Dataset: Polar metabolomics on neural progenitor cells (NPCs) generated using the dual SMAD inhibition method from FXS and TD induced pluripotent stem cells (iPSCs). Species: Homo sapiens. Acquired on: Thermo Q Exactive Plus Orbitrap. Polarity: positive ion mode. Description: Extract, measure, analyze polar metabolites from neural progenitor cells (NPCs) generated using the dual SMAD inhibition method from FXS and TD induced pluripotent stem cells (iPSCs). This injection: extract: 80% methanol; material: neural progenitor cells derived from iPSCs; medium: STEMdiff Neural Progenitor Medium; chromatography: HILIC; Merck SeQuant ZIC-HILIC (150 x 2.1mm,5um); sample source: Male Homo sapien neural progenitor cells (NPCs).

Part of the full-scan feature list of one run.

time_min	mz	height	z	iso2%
5.27	173.165	5.5e4	-	-
5.27	111.044	5.3e4	-	-
5.29	89.108	4.7e5	-	-
5.29	339.264	1.5e5	-	-
5.29	86.100	1.2e5	-	-
5.29	236.124	1.1e5	-	-
5.29	326.192	9.6e4	-	-
5.29	370.233	9.0e4	-	-
5.29	221.092	8.7e4	-	-
5.29	312.111	8.7e4	-	-
5.29	141.139	7.1e4	-	-
5.29	216.123	4.5e4	-	-
5.32	173.128	3.1e5	-	-
5.32	172.116	3.0e5	-	-
5.32	115.123	2.7e5	-	-
5.32	253.129	1.1e5	-	-
5.32	208.100	9.6e4	-	-
5.32	101.035	7.7e4	-	-
5.32	142.061	7.3e4	-	-
5.32	132.113	6.1e4	-	-
5.32	113.091	5.5e4	-	-
5.34	290.086	5.9e5	-	-
5.34	168.077	2.2e5	-	-
5.34	146.165	1.9e5	-	-
5.34	299.043	1.7e5	-	-
5.34	514.249	7.5e4	-	-
5.34	103.087	7.5e4	-	-
5.34	177.077	5.5e4	-	-
5.37	302.114	4.5e5	-	-
5.37	235.075	4.3e5	-	-
5.37	263.084	4.1e5	-	-
5.37	466.196	3.4e5	-	-
5.37	521.170	3.2e5	-	-
5.37	278.065	2.8e5	-	-
5.37	172.133	2.1e5	-	-
5.39	90.092	4.1e5	-	-
5.39	279.059	3.5e5	-	-
5.39	318.113	2.5e5	-	-
5.39	156.077	2.1e5	-	-
5.39	264.155	1.8e5	-	-
5.39	388.342	1.6e5	-	-
5.39	147.076	1.2e5	-	-
5.41	84.045	6.6e5	-	-
5.41	184.060	5.9e5	-	-
5.41	501.182	5.6e5	-	-
5.41	506.203	3.9e5	-	-
5.41	753.255	2.9e5	-	-
5.41	372.196	2.6e5	-	-
5.41	201.087	1.6e5	-	-
5.44	607.238	4.4e5	-	-
5.44	400.175	3.4e5	-	-
5.44	202.071	3.3e5	-	-
5.44	152.082	3.3e5	-	-
5.44	204.113	2.7e5	-	-
5.44	409.212	2.7e5	-	-
5.46	85.029	2.2e5	-	-
5.51	239.160	5.4e5	-	-
5.51	79.477	3.8e5	-	-
5.53	286.159	6.4e5	-	-
5.53	238.210	4.3e5	-	-
5.55	482.309	4.6e5	-	-
5.55	472.179	4.3e5	-	-
5.55	70.065	3.4e5	-	-
5.58	297.158	6.2e5	-	-
5.58	74.061	6.2e5	-	-
5.58	81.976	3.7e5	-	-
5.60	83.061	6.1e5	-	-
5.60	516.163	3.2e5	-	-
5.65	240.006	5.3e5	-	-
5.67	727.288	3.3e5	-	-
5.72	608.237	3.0e5	-	-
5.72	172.116	2.7e5	-	-
5.74	444.199	2.8e5	-	-
5.74	100.040	2.0e5	-	-
5.76	726.288	4.1e5	-	-
5.76	734.275	2.9e5	-	-
5.79	127.087	6.6e5	-	-
5.79	607.238	3.9e5	-	-
5.79	102.055	3.8e5	-	-
5.79	753.255	3.7e5	-	-
5.79	81.920	2.5e5	-	-
5.79	398.232	1.9e5	-	-
5.79	145.134	1.4e5	-	-
5.79	146.060	1.4e5	-	-
5.81	104.107	6.1e5	-	-
5.81	314.269	4.7e5	-	-
5.81	277.199	3.9e5	-	-
5.81	194.085	3.7e5	-	-
5.81	166.086	2.8e5	-	-
5.81	460.215	1.8e5	-	-
5.81	710.274	1.6e5	-	-
5.81	531.124	1.3e5	-	-
5.81	155.118	1.2e5	-	-
5.81	262.128	1.2e5	-	-
5.81	532.439	1.2e5	-	-
5.81	167.093	9.6e4	-	-
5.83	239.069	4.2e5	-	-
5.83	136.087	2.8e5	-	-
5.83	118.065	1.5e5	-	-
5.83	135.092	1.2e5	-	-
5.83	123.092	1.2e5	-	-
5.86	759.267	5.0e5	1	-
5.86	279.059	3.7e5	-	-
5.86	521.170	3.4e5	-	-
5.86	201.087	1.5e5	-	-
5.86	354.078	8.9e4	-	-
5.86	172.097	7.7e4	-	-
5.86	175.090	7.0e4	-	-
5.86	186.008	6.0e4	-	-
5.88	189.074	2.2e5	-	-
5.88	179.093	1.3e5	-	-
5.88	211.069	1.0e5	-	-
5.88	213.160	9.2e4	-	-
5.88	169.097	6.8e4	-	-
5.91	302.114	6.5e5	-	-
5.91	240.180	3.1e5	-	-
5.91	190.107	2.8e5	-	-
5.91	781.249	1.1e5	-	-
5.91	161.082	7.6e4	-	-
5.93	148.060	4.8e5	-	-
5.93	106.050	3.1e5	-	-
5.93	117.102	2.0e5	-	-
5.93	148.087	1.4e5	-	-
5.93	543.151	1.1e5	-	-
5.93	514.751	9.6e4	-	-
5.93	318.079	7.9e4	-	-
5.93	161.111	7.7e4	-	-
5.93	448.290	7.5e4	-	-
5.93	177.113	6.9e4	-	-
5.93	531.408	6.0e4	-	-
5.95	139.050	5.2e5	-	-
5.95	261.076	1.6e5	-	-
5.95	114.055	1.1e5	-	-
5.95	120.066	1.0e5	-	-
5.95	259.190	6.9e4	-	-
5.95	200.201	5.8e4	-	-
5.95	106.053	5.5e4	-	-
5.95	223.174	4.8e4	-	-
5.98	138.055	3.4e5	-	-
5.98	258.108	1.9e5	-	-
5.98	172.133	1.9e5	-	-
5.98	168.066	1.8e5	-	-
5.98	192.024	1.2e5	-	-
5.98	168.113	6.3e4	-	-
5.98	95.024	5.2e4	-	-
6.00	504.173	5.9e5	1	-
6.00	126.066	3.2e5	-	-
6.00	145.097	2.6e5	-	-
6.00	228.232	1.9e5	-	-
6.00	514.249	1.7e5	-	-
6.00	113.048	1.1e5	-	-
6.00	288.056	4.6e4	-	-
6.02	205.082	4.9e5	-	-
6.02	204.087	4.0e5	-	-
6.02	282.048	3.2e5	-	-
6.02	299.044	2.2e5	-	-
6.02	129.139	2.0e5	-	-
6.02	227.064	1.9e5	-	-
6.02	169.134	1.7e5	-	-
6.02	222.097	1.4e5	-	-
6.02	87.056	1.2e5	-	-
6.02	223.074	8.6e4	-	-
6.02	101.116	8.4e4	-	-
6.02	193.108	7.7e4	-	-
6.02	348.066	7.2e4	-	-
6.02	786.601	7.0e4	-	-
6.02	245.089	6.2e4	-	-
6.05	124.087	4.1e5	-	-
6.05	186.076	2.2e5	-	-
6.05	188.055	1.0e5	-	-
6.05	118.123	7.1e4	-	-
6.05	178.097	7.0e4	-	-
6.05	509.160	6.6e4	-	-
6.05	173.165	6.0e4	-	-
6.05	285.065	5.3e4	-	-
6.05	99.075	5.1e4	-	-
6.05	369.216	4.5e4	-	-
6.05	153.091	4.1e4	-	-
6.07	332.331	1.4e5	-	-
6.07	455.180	1.3e5	-	-
6.07	301.068	1.1e5	-	-
6.07	323.050	5.4e4	-	-
6.10	157.061	3.5e5	-	-
6.10	111.056	3.0e5	-	-
6.10	101.035	7.5e4	-	-
6.10	133.097	7.1e4	-	-
6.10	201.123	5.8e4	-	-
6.10	170.081	4.3e4	-	-
6.12	220.133	1.6e5	-	-
6.12	205.118	1.1e5	-	-
6.12	168.077	9.4e4	-	-
6.12	284.073	7.9e4	-	-
6.12	166.064	7.7e4	-	-
6.12	183.160	5.2e4	-	-
6.14	100.051	1.9e5	-	-
6.14	302.102	1.3e5	-	-
6.14	132.121	1.2e5	-	-
6.14	323.062	1.2e5	-	-
6.14	85.040	7.9e4	-	-
6.14	158.081	7.2e4	-	-
